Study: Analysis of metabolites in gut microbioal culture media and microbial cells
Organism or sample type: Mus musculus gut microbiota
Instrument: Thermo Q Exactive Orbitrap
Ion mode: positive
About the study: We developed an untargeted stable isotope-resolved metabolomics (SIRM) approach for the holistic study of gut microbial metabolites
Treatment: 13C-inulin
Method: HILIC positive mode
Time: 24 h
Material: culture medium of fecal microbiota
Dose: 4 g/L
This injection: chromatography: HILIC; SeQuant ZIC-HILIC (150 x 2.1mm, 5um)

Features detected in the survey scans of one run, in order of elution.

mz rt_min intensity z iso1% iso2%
295.1846 2.41 2.4e6 - - -
235.1275 2.41 2.2e6 1 23 -
262.1827 2.41 2.2e6 - - -
171.1569 2.41 2.1e6 - - -
234.1243 2.41 1.9e6 - - -
247.2000 2.41 1.8e6 - - -
315.0857 2.41 1.6e6 - - -
177.0407 2.41 1.5e6 - - -
314.3359 2.41 1.5e6 - - -
313.0790 2.41 1.5e6 - - -
312.3293 2.41 1.4e6 - - -
291.1004 2.41 1.3e6 - - -
176.0286 2.41 1.2e6 - - -
201.1948 2.41 1.1e6 - - -
175.0163 2.41 1.1e6 - - -
205.1181 2.41 1.1e6 - - -
315.3393 2.41 1.1e6 - - -
162.0492 2.41 1.0e6 - - -
156.0654 2.41 1.0e6 - - -
158.1537 2.41 1.0e6 - - -
305.1914 2.41 1.0e6 - - -
295.2040 2.41 9.6e5 - - -
304.1497 2.41 9.5e5 - - -
308.1712 2.41 9.3e5 - - -
224.1389 2.41 9.3e5 - - -
311.0722 2.41 9.3e5 - - -
310.3225 2.41 8.1e5 - - -
313.2145 2.43 7.7e6 - - -
294.1725 2.43 5.7e6 - - -
299.2353 2.43 4.3e6 - - -
181.0631 2.43 3.7e6 - - -
253.1290 2.43 3.6e6 - - -
217.1898 2.43 3.1e6 - - -
169.1334 2.43 2.9e6 - - -
266.2139 2.43 2.8e6 - - -
169.1412 2.43 2.7e6 - - -
263.1949 2.43 2.6e6 - - -
219.2054 2.43 2.3e6 - - -
312.2110 2.43 2.2e6 - - -
259.0742 2.43 2.2e6 - - -
282.2089 2.43 2.1e6 - - -
293.1688 2.43 1.8e6 - - -
283.2405 2.43 1.7e6 - - -
203.1466 2.43 1.6e6 - - -
223.1150 2.43 1.5e6 - - -
160.0425 2.43 1.4e6 - - -
316.3428 2.43 1.2e6 - - -
375.2229 2.43 1.1e6 - - -
217.0097 2.43 9.7e5 - - -
177.0601 2.43 9.0e5 - - -
265.2105 2.43 8.6e5 - - -
178.0634 2.45 4.2e6 - - -
244.1288 2.45 2.2e6 - - -
128.1158 2.45 2.0e6 - - -
187.1518 2.45 1.1e6 - - -
133.0147 2.45 1.0e6 - - -
153.0657 2.45 8.7e5 - - -
195.1126 2.48 7.5e6 1 11 -
246.1878 2.48 7.4e6 - - -
241.0581 2.48 6.8e6 - - -
242.1858 2.48 3.9e6 1 16 -
129.0561 2.48 3.8e6 - - -
178.0530 2.48 3.4e6 - - -
163.0526 2.48 2.6e6 - - -
239.0514 2.48 2.5e6 - - -
214.0641 2.48 2.3e6 - - -
89.1078 2.48 2.1e6 - - -
153.1021 2.48 2.0e6 - - -
275.0625 2.48 1.9e6 - - -
156.1381 2.48 1.8e6 - - -
235.2001 2.48 1.8e6 - - -
311.2715 2.48 1.8e6 - - -
298.2319 2.48 1.4e6 - - -
132.0655 2.48 1.2e6 - - -
174.1487 2.48 1.1e6 - - -
199.1792 2.48 1.1e6 - - -
210.1233 2.48 1.0e6 - - -
298.3411 2.48 1.0e6 - - -
216.1864 2.48 1.0e6 - - -
240.0548 2.48 9.1e5 - - -
211.1075 2.50 7.2e6 1 12 -
201.1231 2.50 6.1e6 1 13 -
200.0939 2.50 4.5e6 - - -
226.1182 2.50 4.5e6 - - -
171.1126 2.50 4.4e6 - - -
228.1703 2.50 3.7e6 1 15 -
72.0815 2.50 3.2e6 - - -
285.1339 2.50 3.2e6 - - -
187.1075 2.50 3.2e6 - - -
282.1466 2.50 3.1e6 - - -
198.0870 2.50 3.1e6 1 22 -
144.0654 2.50 3.0e6 - - -
281.1432 2.50 3.0e6 - - -
185.1282 2.50 2.4e6 - - -
139.0864 2.50 2.3e6 - - -
252.1469 2.50 2.2e6 - - -
291.1754 2.50 1.9e6 - - -
171.0762 2.50 1.9e6 - - -
211.1186 2.50 1.7e6 - - -
148.1716 2.50 1.6e6 - - -
355.2160 2.50 1.5e6 - - -
357.2316 2.50 1.3e6 - - -
209.1280 2.50 1.2e6 - - -
276.1704 2.50 1.2e6 - - -
141.1021 2.50 1.1e6 - - -
305.1707 2.50 1.1e6 - - -
146.1174 2.50 1.1e6 - - -
162.1210 2.50 9.1e5 - - -
125.0153 2.50 9.0e5 - - -
249.1229 2.50 8.7e5 - - -
278.1334 2.50 8.2e5 - - -
296.3343 2.50 8.1e5 - - -
284.1388 2.53 3.8e6 - - -
270.1651 2.53 3.3e6 - - -
146.1650 2.53 2.9e6 - - -
280.1399 2.53 2.6e6 - - -
260.1236 2.53 1.7e6 - - -
240.1911 2.53 1.7e6 - - -
161.0918 2.53 1.3e6 - - -
110.0717 2.53 1.2e6 - - -
262.1194 2.53 1.2e6 - - -
582.3236 2.53 9.8e5 - - -
232.1837 2.53 8.9e5 - - -
159.0762 2.53 8.3e5 - - -
294.1809 2.53 8.2e5 - - -
114.0552 2.53 8.2e5 - - -
167.0925 2.55 7.5e6 - - -
114.0915 2.55 5.5e6 1 7 -
236.1158 2.55 2.7e6 - - -
277.1272 2.55 2.0e6 - - -
276.1337 2.55 2.0e6 - - -
155.1177 2.55 2.0e6 - - -
130.0862 2.55 1.3e6 - - -
162.0759 2.55 1.3e6 - - -
88.0221 2.55 1.0e6 - - -
253.1943 2.55 9.3e5 - - -
300.3478 2.55 9.1e5 - - -
259.1069 2.55 8.3e5 - - -
269.1060 2.60 4.5e6 - - -
214.1182 2.60 4.1e6 - - -
157.0970 2.60 3.2e6 - - -
395.1772 2.60 1.5e6 - - -
235.1087 2.60 1.4e6 - - -
176.0916 2.62 7.2e6 1 9 -
212.0948 2.62 6.0e6 1 10 -
283.1499 2.62 2.2e6 - - -
197.0918 2.62 2.1e6 - - -
135.0665 2.62 1.7e6 - - -
147.0762 2.62 1.5e6 - - -
104.0709 2.62 1.5e6 - - -
156.1044 2.62 1.4e6 - - -
84.0450 2.62 1.2e6 - - -
260.1963 2.62 1.2e6 - - -
115.0868 2.62 1.1e6 - - -
207.1126 2.62 8.2e5 - - -
195.0762 2.64 5.4e6 1 9 -
168.0145 2.64 1.0e6 - - -
234.0844 2.67 1.2e6 - - -
251.1134 2.67 1.0e6 - - -
147.0858 2.69 5.5e6 - - -
241.1541 2.69 2.6e6 - - -
142.0630 2.69 2.4e6 - - -
167.1541 2.69 2.4e6 - - -
146.0826 2.69 1.6e6 - - -
299.0633 2.69 8.7e5 - - -
81.0453 2.72 1.2e6 - - -
233.1033 2.72 1.1e6 - - -
129.0755 2.72 9.5e5 - - -
325.2508 2.72 9.5e5 - - -
341.2458 2.72 8.8e5 - - -
141.0703 2.74 1.9e6 - - -
187.1438 2.74 9.3e5 - - -
474.3037 2.74 8.1e5 - - -
327.2665 2.76 5.9e6 - - -
259.1283 2.76 3.6e6 - - -
326.2631 2.76 1.8e6 - - -
260.1672 2.76 1.8e6 - - -
136.0756 2.76 1.2e6 - - -
203.1174 2.76 1.1e6 - - -
101.0614 2.76 9.5e5 - - -
106.0598 2.76 9.5e5 - - -
183.0915 2.79 6.9e6 1 13 -
148.0966 2.79 2.6e6 - - -
170.0744 2.79 1.7e6 - - -
265.0965 2.79 1.2e6 - - -
138.0912 2.81 2.7e6 - - -
175.1162 2.86 2.0e6 - - -
124.0757 2.86 1.8e6 - - -
134.0544 2.86 1.8e6 - - -
356.0515 2.86 1.2e6 - - -
149.0596 2.86 1.2e6 - - -
101.0615 2.88 1.2e6 - - -
306.1805 2.88 9.0e5 - - -
209.1030 2.91 5.1e6 1 10 -
86.0606 2.91 4.6e6 - - -
110.0603 2.91 4.0e6 - - -
116.0803 2.91 1.6e6 - - -
174.1129 2.91 1.5e6 - - -
131.0491 2.91 8.3e5 - - -
86.0969 2.93 4.4e6 - - -
169.0758 2.93 1.5e6 - - -
239.1133 2.98 1.8e6 - - -
189.0478 2.98 1.2e6 - - -
128.0722 2.98 8.2e5 - - -
255.1446 3.00 3.1e6 - - -
149.0232 3.05 1.7e6 - - -
272.1312 3.10 9.9e5 - - -
139.1229 3.12 1.8e6 1 10 -
101.0615 3.21 1.3e6 - - -
192.0870 3.24 3.2e6 - - -
191.0838 3.24 1.2e6 - - -
689.5731 3.24 1.2e6 - - -
686.5631 3.24 1.0e6 - - -
685.5597 3.24 9.1e5 - - -
705.5954 3.24 8.6e5 1 64 73
687.5664 3.26 1.1e6 - - -
688.5696 3.26 1.0e6 - - -
692.5831 3.26 8.4e5 - - -
204.1051 3.29 1.2e6 1 23 -
690.5764 3.29 1.2e6 - - -
101.0615 3.31 1.3e6 - - -
691.5796 3.31 9.8e5 - - -
224.1043 3.33 2.1e6 - - -
222.0977 3.33 2.1e6 - - -
220.0909 3.33 1.2e6 - - -
223.1010 3.33 8.4e5 - - -
118.0864 3.36 6.0e6 - - -
202.1435 3.41 1.8e6 - - -
206.1569 3.41 1.1e6 1 17 -
379.1706 3.43 1.2e6 - - -
236.1277 3.43 1.1e6 - - -
204.1502 3.43 9.8e5 - - -
238.1341 3.43 8.6e5 - - -
102.1280 3.45 2.1e6 - - -
75.1005 3.45 1.5e6 - - -
240.1411 3.45 1.3e6 1 17 -
393.1710 3.48 1.1e6 - - -
242.0477 3.50 1.0e6 - - -
260.0371 3.52 4.1e6 - - -
261.0405 3.52 3.1e6 1 14 -
401.1753 3.52 1.8e6 - - -
169.0857 3.52 8.3e5 - - -
224.1133 3.55 2.1e6 - - -
365.1811 3.55 1.6e6 1 15 -
222.1067 3.55 1.5e6 - - -
220.0999 3.55 1.4e6 1 20 -
150.0582 3.55 1.2e6 - - -
135.1015 3.55 1.0e6 - - -
384.2140 3.55 9.1e5 - - -
385.2176 3.60 3.1e6 - - -
88.0762 3.60 2.3e6 - - -
279.1697 3.60 2.1e6 1 20 -
345.0531 3.60 2.0e6 1 16 -
195.1062 3.60 1.2e6 - - -
133.1052 3.62 7.7e6 1 14 5
245.1855 3.62 4.9e6 1 13 -
113.1075 3.62 2.5e6 - - -
376.2222 3.62 2.4e6 1 19 -
408.3098 3.62 2.1e6 1 30 -
194.1028 3.62 1.5e6 - - -
136.1152 3.62 1.3e6 - - -
325.1152 3.62 1.0e6 - - -
173.0629 3.62 9.5e5 - - -
220.1725 3.62 9.3e5 - - -
285.1431 3.62 8.9e5 - - -
436.3411 3.64 1.7e6 1 28 -
204.1228 3.64 1.2e6 - - -
116.1072 3.64 8.8e5 - - -
160.0789 3.64 8.8e5 - - -
247.0566 3.64 8.7e5 - - -
266.0874 3.67 3.1e6 1 16 24
206.0754 3.67 1.5e6 - - -
209.0855 3.67 1.3e6 - - -
192.1414 3.67 1.2e6 - - -
100.0761 3.69 5.7e6 - - -
522.3777 3.69 3.0e6 1 34 -
190.1345 3.69 2.3e6 - - -
208.0821 3.69 2.2e6 - - -
289.1388 3.69 2.0e6 - - -
204.0687 3.69 1.2e6 - - -
139.0752 3.69 1.0e6 - - -
259.1647 3.69 1.0e6 1 23 -
284.1387 3.71 3.1e6 - - -
239.1385 3.71 1.8e6 - - -
224.1188 3.71 1.4e6 - - -
191.1379 3.71 1.2e6 - - -
285.0322 3.71 9.9e5 - - -
365.0794 3.76 1.9e6 - - -
263.1421 3.76 1.1e6 - - -
328.3202 3.76 1.0e6 - - -
313.2865 3.76 8.3e5 - - -
387.2058 3.79 4.4e6 - - -
206.1570 3.79 4.1e6 - - -
433.1847 3.79 3.8e6 - - -
265.1541 3.79 2.7e6 - - -
366.3341 3.79 2.4e6 - - -
124.0758 3.79 1.6e6 - - -
204.1503 3.79 1.5e6 - - -
225.1885 3.79 1.4e6 - - -
207.1780 3.79 1.3e6 - - -
354.2017 3.79 1.2e6 - - -
416.1582 3.79 1.2e6 - - -
432.1812 3.79 1.0e6 - - -
111.0807 3.79 8.9e5 - - -
365.3308 3.79 8.9e5 - - -
147.0552 3.81 5.7e6 - - -
310.1180 3.81 4.4e6 - - -
170.0746 3.81 3.8e6 - - -
159.0474 3.81 3.6e6 - - -
206.0480 3.81 3.3e6 - - -
307.2011 3.81 2.9e6 - - -
524.3938 3.81 2.7e6 - - -
208.0547 3.81 2.0e6 - - -
111.0919 3.81 1.9e6 - - -
468.2813 3.81 1.9e6 - - -
431.2870 3.81 1.8e6 - - -
471.0239 3.81 1.8e6 - - -
510.3278 3.81 1.6e6 - - -
256.0852 3.81 1.6e6 - - -
254.0785 3.81 1.4e6 - - -
133.0522 3.81 1.4e6 - - -
342.2381 3.81 1.4e6 - - -
166.0320 3.81 1.4e6 - - -
370.0307 3.81 1.2e6 - - -
185.1283 3.81 1.1e6 - - -
120.1205 3.83 7.8e6 - - -
197.1283 3.83 7.6e6 - - -
169.0759 3.83 6.6e6 - - -
272.1852 3.83 5.1e6 - - -
116.0804 3.83 4.8e6 - - -
118.1139 3.83 4.5e6 - - -
218.2112 3.83 3.7e6 - - -
121.1239 3.83 3.2e6 - - -
302.1957 3.83 2.6e6 - - -
208.0461 3.83 2.5e6 - - -
346.1867 3.83 2.0e6 - - -
123.0918 3.83 1.7e6 - - -
109.0763 3.83 1.6e6 - - -
466.2651 3.83 1.6e6 - - -
304.1317 3.83 9.3e5 - - -
131.1179 3.83 8.4e5 - - -
325.1862 3.83 8.1e5 - - -
147.0763 3.86 8.1e6 - - -
126.0550 3.86 7.8e6 - - -
86.0606 3.86 7.7e6 - - -
357.2781 3.86 7.3e6 1 29 -
357.2317 3.86 6.9e6 - - -
217.1543 3.86 6.9e6 - - -
110.0717 3.86 6.5e6 - - -
125.0710 3.86 6.4e6 - - -
262.1183 3.86 6.3e6 - - -
271.0531 3.86 6.2e6 - - -
128.0723 3.86 6.0e6 - - -
157.0971 3.86 5.5e6 - - -
413.2494 3.86 5.4e6 - - -
209.0919 3.86 5.3e6 - - -
245.0956 3.86 5.3e6 - - -
208.1542 3.86 5.2e6 - - -
595.3479 3.86 5.2e6 1 38 -
142.0263 3.86 5.1e6 - - -
114.0647 3.86 5.0e6 - - -
102.0917 3.86 5.0e6 - - -
171.1127 3.86 5.0e6 - - -
146.0600 3.86 4.9e6 - - -
259.1071 3.86 4.9e6 - - -
180.1017 3.86 4.8e6 - - -
253.1654 3.86 4.6e6 - - -
97.0764 3.86 3.7e6 - - -
82.0522 3.86 3.7e6 - - -
181.0969 3.86 3.7e6 - - -
164.0817 3.86 3.6e6 - - -
534.2913 3.86 3.6e6 - - -
396.2416 3.86 3.6e6 - - -
188.1279 3.86 3.5e6 - - -
101.0615 3.86 3.5e6 - - -
195.1126 3.86 3.5e6 - - -
354.2128 3.86 3.4e6 - - -
291.1694 3.86 3.3e6 - - -
607.3802 3.86 3.3e6 - - -
427.2493 3.86 3.3e6 - - -
305.1854 3.86 3.1e6 - - -
154.0861 3.86 3.0e6 - - -
176.1190 3.86 2.9e6 - - -
273.1592 3.86 2.9e6 - - -
83.0610 3.86 2.9e6 - - -
324.1448 3.86 2.8e6 - - -
330.2022 3.86 2.7e6 - - -
134.0713 3.86 2.7e6 - - -
108.0447 3.86 2.7e6 - - -
288.1910 3.86 2.6e6 - - -
161.0919 3.86 2.6e6 - - -
267.1446 3.86 2.5e6 - - -
243.0873 3.86 2.5e6 - - -
140.0706 3.86 2.5e6 - - -
276.1619 3.86 2.5e6 - - -
233.1031 3.86 2.5e6 - - -
115.0868 3.86 2.4e6 - - -
106.1050 3.86 2.4e6 - - -
294.1724 3.86 2.3e6 - - -
544.2780 3.86 2.3e6 - - -
